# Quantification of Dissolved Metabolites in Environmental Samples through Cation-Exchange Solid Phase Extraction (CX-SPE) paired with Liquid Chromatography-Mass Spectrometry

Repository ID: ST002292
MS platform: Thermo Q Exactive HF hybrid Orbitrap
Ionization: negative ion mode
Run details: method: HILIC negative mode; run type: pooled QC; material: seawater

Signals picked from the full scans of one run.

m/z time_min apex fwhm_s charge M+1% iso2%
124.121 8.69 1.3e5 7 - - -
227.440 8.69 4.8e4 43 - - -
145.983 8.69 4.6e4 23 - - -
330.993 8.70 4.9e4 8 - - -
303.887 8.72 1.0e5 12 - - -
301.889 8.72 8.9e4 15 - - -
138.875 8.72 5.6e4 7 - - -
259.732 8.72 5.6e4 13 - - -
165.894 8.74 1.1e5 8 - - -
163.896 8.74 1.1e5 7 - - -
94.962 8.74 5.2e4 32 - - -
150.042 8.77 1.3e5 10 - - -
153.039 8.77 1.3e5 9 - - -
122.035 8.77 9.7e4 8 - - -
61.027 8.77 5.6e4 18 - - -
200.986 8.78 1.1e5 12 - - -
94.963 8.80 5.2e4 53 - - -
138.030 8.80 4.1e4 29 - - -
227.997 8.80 3.7e4 8 - - -
61.001 8.81 2.7e5 7 - - -
188.939 8.81 1.0e5 109 - - -
312.012 8.83 1.1e5 42 - - -
114.935 8.85 1.9e5 7 - - -
151.026 8.85 1.1e5 14 - - -
127.897 8.85 3.7e4 48 - - -
167.053 8.86 1.4e5 9 - - -
292.892 8.86 4.7e4 38 - - -
152.002 8.88 2.8e5 13 - - -
84.990 8.88 4.1e4 73 - - -
241.218 8.88 3.8e4 13 - - -
61.996 8.89 2.7e5 11 - - -
122.967 8.89 2.0e5 193 - - -
146.965 8.89 8.8e4 23 - - -
136.991 8.89 6.5e4 43 - - -
167.002 8.89 5.5e4 10 - - -
212.018 8.89 5.4e4 27 - - -
93.017 8.89 3.7e4 171 - - -
150.022 8.91 1.1e5 12 - - -
128.035 8.91 9.6e4 78 - - -
144.975 8.91 8.1e4 51 - - -
